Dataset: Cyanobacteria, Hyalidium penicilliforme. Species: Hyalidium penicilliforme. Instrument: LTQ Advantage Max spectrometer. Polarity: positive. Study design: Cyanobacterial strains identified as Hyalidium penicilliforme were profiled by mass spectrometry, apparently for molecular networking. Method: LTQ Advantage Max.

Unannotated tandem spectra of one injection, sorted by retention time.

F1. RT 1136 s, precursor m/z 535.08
++++, 50-100%: 218.2185, 243.1176, 450.0770, 499.0615, 502.5046, 503.5522, 507.1080, 516.4741
+++, 15-50%: 221.0879, 291.2094, 393.9596, 461.2231, 517.4625, 520.5040

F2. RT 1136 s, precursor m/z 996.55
++++, 50-100%: 893.3647
+++, 15-50%: 613.2263, 911.3752, 924.4067
++, 4-15%: 798.4269, 821.4238, 894.3756

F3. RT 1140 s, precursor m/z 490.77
++++, 50-100%: 197.9955, 234.1878, 406.0569
+++, 15-50%: 198.9645, 216.0660, 221.0463, 242.9424, 264.8474, 322.1824, 472.4006
++, 4-15%: 177.0964, 256.8908, 309.2278, 406.8861

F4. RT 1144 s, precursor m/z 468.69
++++, 50-100%: 384.2386
+++, 15-50%: 199.0735, 220.9411, 243.0123, 265.1268
++, 4-15%: 177.0351, 287.1545, 301.0634, 309.0422, 353.0519, 429.8297, 450.2896, 450.9553, 459.1727

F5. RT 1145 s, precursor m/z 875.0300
++++, 50-100%: 788.3408, 856.4714
+++, 15-50%: 789.7924, 794.4772, 816.3208
++, 4-15%: 636.5334, 708.7565, 712.5468, 723.0751, 749.1870, 793.4355, 837.7469, 839.5869, 857.5992

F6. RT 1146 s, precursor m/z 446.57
++++, 50-100%: 362.0933
+++, 15-50%: 198.9409, 221.0651, 242.9664, 264.9432, 428.3508
++, 4-15%: 177.0299, 257.0210, 300.9879, 408.3155, 410.7120, 432.0889

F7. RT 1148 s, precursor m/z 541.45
++++, 50-100%: 259.1418, 379.1960, 512.3290, 522.4500, 523.3762
+++, 15-50%: 185.0248, 251.2528, 373.3639, 418.0178, 481.1981, 500.9199, 509.3616, 524.5853
++, 4-15%: 380.3701

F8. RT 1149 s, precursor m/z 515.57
++++, 50-100%: 203.0949, 259.1793
+++, 15-50%: 185.0450, 204.1139, 353.2103, 378.9882, 436.1746, 447.3015, 497.0256, 497.6614
++, 4-15%: 339.4081, 354.2795, 430.4277, 446.5150

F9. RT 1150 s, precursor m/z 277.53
++++, 50-100%: 121.0794, 135.0143, 149.0737, 163.2125, 235.1146, 241.2085, 259.2118
+++, 15-50%: 161.1260, 175.1823, 181.0607, 207.2032, 217.2118, 221.2002, 231.1772

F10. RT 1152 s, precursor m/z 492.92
++++, 50-100%: 433.0988, 475.3239
+++, 15-50%: 341.2803, 413.1252, 421.0303, 474.3376, 479.4143
++, 4-15%: 382.1384, 434.3594, 436.3765, 437.0930, 459.2762, 460.8616, 464.4411

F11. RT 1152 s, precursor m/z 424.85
++++, 50-100%: 340.1200, 370.3913
+++, 15-50%: 176.9049, 199.0126, 220.9604, 242.8965, 369.3391, 406.4543
++, 4-15%: 264.9821, 353.2037, 367.8164, 387.2883, 388.0084, 389.0482

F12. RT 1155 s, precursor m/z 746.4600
++++, 50-100%: 599.3066
+++, 15-50%: 571.2504
++, 4-15%: 563.0338, 598.6845

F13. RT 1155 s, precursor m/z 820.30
++++, 50-100%: 803.2428
+++, 15-50%: 802.6243
++, 4-15%: 300.8297, 309.0013, 396.9350, 431.0977, 432.2906, 433.1179, 434.1448, 635.2744, 759.0847

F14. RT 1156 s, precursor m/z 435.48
++++, 50-100%: 209.9418, 351.0167
+++, 15-50%: 188.0248, 231.9571, 253.9657, 275.9241, 316.0629
++, 4-15%: 294.0118, 297.9931, 338.0808, 351.6954, 363.2914, 391.1920, 417.1188

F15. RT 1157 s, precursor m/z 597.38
++++, 50-100%: 553.3043, 565.2986
+++, 15-50%: 503.3430, 554.4572, 566.2897, 579.3356
++, 4-15%: 504.4165, 580.2959

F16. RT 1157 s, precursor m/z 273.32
++++, 50-100%: 255.2158
+++, 15-50%: 145.1443, 171.1626, 184.9464, 195.1813, 199.1186, 237.0545
++, 4-15%: 143.9972, 149.1110, 159.2024, 161.0902, 168.8546, 203.1641, 231.1309

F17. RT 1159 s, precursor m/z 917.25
++++, 50-100%: 781.6891
+++, 15-50%: 639.2515
++, 4-15%: 579.3680, 885.4089

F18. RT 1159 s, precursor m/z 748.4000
++++, 50-100%: 600.2242
+++, 15-50%: 572.3044, 599.2664, 601.2045
++, 4-15%: 571.2816, 573.3875, 729.1353

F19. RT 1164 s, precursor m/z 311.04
++++, 50-100%: 261.0318, 279.3012, 293.1467, 301.9444
+++, 15-50%: 134.0159, 135.1602, 148.9240, 162.9552, 181.0708, 210.9661, 237.2906, 243.2111, 275.2477, 289.8664

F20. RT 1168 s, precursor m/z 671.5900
++++, 50-100%: 300.9074, 503.1464, 627.1196
+++, 15-50%: 220.8949, 256.9566, 265.0978, 309.1613, 353.0043, 397.0565, 451.3322, 494.8700, 583.1335, 584.3322, 653.3422

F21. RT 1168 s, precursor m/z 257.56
++++, 50-100%: 87.9054, 199.0381, 201.0726, 212.9781
+++, 15-50%: 166.0887, 169.0746, 200.2121, 202.1395, 214.0860, 229.2107
++, 4-15%: 86.0861, 95.0683, 130.8333, 240.2506

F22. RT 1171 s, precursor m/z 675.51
++++, 50-100%: 557.3232, 643.2432
+++, 15-50%: 558.3024, 588.3796, 644.1848
++, 4-15%: 589.4767, 616.3235, 647.1686

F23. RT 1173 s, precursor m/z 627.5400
++++, 50-100%: 256.9598, 300.9341, 459.1766, 539.1892, 583.1740
+++, 15-50%: 220.8973, 265.0620, 309.0314, 451.2429, 495.1304, 609.3562
++, 4-15%: 353.0682, 388.3512, 595.2182

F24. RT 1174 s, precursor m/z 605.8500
++++, 50-100%: 529.3824, 545.2710
+++, 15-50%: 435.4770, 501.3830, 502.3886, 517.5372, 530.3888, 546.3003, 547.4356, 561.5609, 569.4342, 587.4374
++, 4-15%: 559.4907, 588.5353

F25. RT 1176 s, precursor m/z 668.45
++++, 50-100%: 636.2391
+++, 15-50%: 600.3145
++, 4-15%: 637.3060

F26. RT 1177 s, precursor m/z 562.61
++++, 50-100%: 544.4470
+++, 15-50%: 503.3527, 532.3942, 545.4742
++, 4-15%: 252.2710, 391.2484, 430.3456, 504.2440, 517.4335, 518.4299, 519.1958, 526.5297, 530.8412, 535.2741

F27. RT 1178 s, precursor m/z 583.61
++++, 50-100%: 300.8575, 415.1949, 495.1252, 539.1304
+++, 15-50%: 177.0460, 221.0106, 257.0995, 264.9242, 283.0620, 308.9725, 451.1388
++, 4-15%: 327.1554, 397.0060, 565.2116

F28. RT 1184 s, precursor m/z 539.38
++++, 50-100%: 300.9601, 371.1832, 495.1376
+++, 15-50%: 177.0309, 221.1028, 257.0144, 265.0592, 282.8048, 451.0945, 520.9550
++, 4-15%: 212.8286, 309.0087, 344.7716, 507.4354

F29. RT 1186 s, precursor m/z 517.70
++++, 50-100%: 499.2363
+++, 15-50%: 341.3447, 349.2200, 457.1091, 473.5443, 488.4432, 489.3773, 500.3145, 503.6651
++, 4-15%: 199.2269, 331.1081, 350.3335, 474.5138, 485.3719

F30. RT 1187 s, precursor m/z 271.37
++++, 50-100%: 146.9514, 149.1815, 159.1754, 201.1612, 215.2697, 253.2302
+++, 15-50%: 108.9550, 157.0441, 163.0003, 175.0542, 189.1978, 211.2202, 239.0445, 254.2211

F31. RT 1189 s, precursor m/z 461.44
++++, 50-100%: 443.4099, 447.2076
+++, 15-50%: 316.3665, 401.3072, 402.1952, 407.8265, 429.2889, 432.3417, 433.3405, 434.4286, 446.2754
++, 4-15%: 270.2589, 293.1992, 430.3403

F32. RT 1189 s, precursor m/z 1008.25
++++, 50-100%: 872.2076, 957.4760, 975.3995, 991.1710
+++, 15-50%: 701.7659, 733.4814, 758.4492, 761.6763, 829.5780, 844.6703, 846.7961, 970.3939, 977.8408, 992.3179

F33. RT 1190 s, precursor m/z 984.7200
++++, 50-100%: 659.3830, 671.3879, 685.6833, 686.6769, 729.4543
+++, 15-50%: 539.3062, 672.5402, 685.0060, 687.4818, 728.2648, 815.6124, 948.6744, 956.3990, 966.3337

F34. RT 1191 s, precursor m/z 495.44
++++, 50-100%: 301.0231, 327.1291
+++, 15-50%: 177.0202, 212.8757, 256.9388, 407.1732, 451.2496
++, 4-15%: 195.1586, 220.9609, 236.2937, 283.0428, 309.0609, 476.7083, 481.1799

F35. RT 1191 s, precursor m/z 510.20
++++, 50-100%: 479.8944, 480.6760, 491.3125
+++, 15-50%: 249.1947, 492.4177
++, 4-15%: 177.9195, 184.1011, 237.0874, 376.7362, 449.3461, 458.8677, 459.8230, 473.5594, 489.3942

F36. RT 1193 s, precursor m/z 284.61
++++, 50-100%: 87.9195
+++, 15-50%: 101.9478
++, 4-15%: 84.9876, 89.0189, 214.2083, 240.1702, 257.1807, 266.3140, 267.1988

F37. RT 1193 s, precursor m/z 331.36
++++, 50-100%: 313.2993
+++, 15-50%: 312.6831
++, 4-15%: 239.0513, 251.7834, 253.2077, 275.3337, 301.7960, 315.1116

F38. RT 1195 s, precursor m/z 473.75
++++, 50-100%: 200.1594, 456.4343
+++, 15-50%: 218.1846, 429.4806, 455.8134
++, 4-15%: 198.1665, 236.2839, 303.3579, 305.1809, 316.2477, 345.3803, 404.8638, 440.9301, 459.4513

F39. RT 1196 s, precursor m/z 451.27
++++, 50-100%: 256.9641, 283.1433, 300.9527
+++, 15-50%: 132.9519, 176.9871, 363.2134, 407.0534
++, 4-15%: 212.7595, 220.8166, 264.9567, 408.0380

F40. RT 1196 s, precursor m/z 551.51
++++, 50-100%: 461.3271, 505.3385, 523.3150, 533.3487
+++, 15-50%: 421.2396, 462.3192, 463.3484, 492.3341, 493.4021, 507.3848, 522.4713, 524.3550, 534.3900
++, 4-15%: 506.4147

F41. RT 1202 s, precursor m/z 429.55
++++, 50-100%: 261.1805, 414.2886, 415.3922
+++, 15-50%: 301.2862, 320.2200, 368.4500, 385.1581, 387.8389, 400.7727, 402.3404, 411.2936, 413.3402, 420.8662
++, 4-15%: 217.0474

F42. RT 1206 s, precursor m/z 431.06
++++, 50-100%: 415.2908, 416.3010
+++, 15-50%: 158.9878, 261.3041, 302.6846, 336.9107, 359.3369, 362.8416, 386.2341, 395.2144, 399.2446, 402.2787, 417.2438, 428.9635

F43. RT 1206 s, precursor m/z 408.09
++++, 50-100%: 198.1229
+++, 15-50%: 132.9848, 215.1658, 239.0523
++, 4-15%: 177.0477, 184.1572, 186.1503, 199.1934, 240.1961, 256.9356, 301.0340, 363.2679

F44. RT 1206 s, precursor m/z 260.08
++++, 50-100%: 242.2563
+++, 15-50%: 131.1100, 159.1547, 202.2280
++, 4-15%: 119.1121, 120.0633, 146.1283, 160.0641, 171.1363, 186.0804, 190.1462, 216.1973, 218.1698, 249.9963

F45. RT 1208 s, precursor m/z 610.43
++++, 50-100%: 566.3550, 592.2170
++, 4-15%: 532.3068, 546.2921, 560.3922, 565.6337, 578.4333, 593.3888

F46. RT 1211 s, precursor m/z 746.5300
++++, 50-100%: 573.3591, 659.3091, 687.5624, 727.3412, 728.4249, 729.5143
+++, 15-50%: 482.5064, 570.3662, 574.1931, 590.6410, 617.3840, 703.7520, 709.2948, 711.4972

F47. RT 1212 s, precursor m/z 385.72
++++, 50-100%: 371.2790
+++, 15-50%: 218.1792, 247.2082, 357.3401, 358.1735, 361.7895, 362.7037, 367.3451
++, 4-15%: 209.0199, 217.1732, 343.1110, 359.9117, 368.4245, 370.2148

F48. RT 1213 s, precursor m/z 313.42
++++, 50-100%: 149.0488, 220.1502, 238.2049, 263.2821, 271.3337, 275.1312, 295.3566
+++, 15-50%: 109.1381, 185.1449, 199.1352, 235.1347, 256.9067, 281.0015, 299.1081

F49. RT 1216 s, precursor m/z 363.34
++++, 50-100%: 194.9936
+++, 15-50%: 132.9748, 177.0925, 257.0771
++, 4-15%: 151.0299, 266.1144, 301.0320, 319.0468

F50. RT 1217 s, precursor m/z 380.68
++++, 50-100%: 309.2762, 363.1101
+++, 15-50%: 354.4233, 355.2298, 366.1638
++, 4-15%: 245.2397, 329.7048, 332.3357, 333.1039, 334.2776, 339.3538, 350.7751, 352.0423, 365.1822

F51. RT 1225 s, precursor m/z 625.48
++++, 50-100%: 538.3584, 565.2708, 581.3030, 607.2816
+++, 15-50%: 521.3194, 537.5010, 539.3209, 566.2827, 582.3569, 608.3532
++, 4-15%: 522.3245

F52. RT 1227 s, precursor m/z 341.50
++++, 50-100%: 155.0659, 228.0519, 281.2730, 323.3602
+++, 15-50%: 121.8530, 205.2187, 231.2455, 247.2287, 258.9885, 267.1811, 271.1338, 283.0881, 305.0401, 314.2249

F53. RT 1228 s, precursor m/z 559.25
++++, 50-100%: 326.6940, 485.3426, 488.7147, 496.4661, 499.3789, 515.1993, 540.7180, 542.4413
+++, 15-50%: 205.2004, 280.0989, 422.7234, 500.3018, 530.3397, 541.5172

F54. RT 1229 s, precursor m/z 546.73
++++, 50-100%: 236.1622, 528.3576
+++, 15-50%: 501.1647
++, 4-15%: 237.1541, 290.2673, 519.5135, 529.4974

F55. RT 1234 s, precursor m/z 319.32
++++, 50-100%: 150.9687
+++, 15-50%: 133.0116
++, 4-15%: 256.9660

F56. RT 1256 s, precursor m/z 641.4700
++++, 50-100%: 549.3786
+++, 15-50%: 563.4324, 623.2584
++, 4-15%: 221.0589, 237.1749, 355.3242, 359.1921, 364.2512, 373.3333, 483.4122, 507.3067, 545.4727, 581.4504, 624.0326

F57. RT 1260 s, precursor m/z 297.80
++++, 50-100%: 160.1530
+++, 15-50%: 107.0583, 183.0596, 200.0418, 226.8179, 237.0133, 264.8790
++, 4-15%: 94.9689, 135.1721, 191.0576, 269.3019, 283.1548
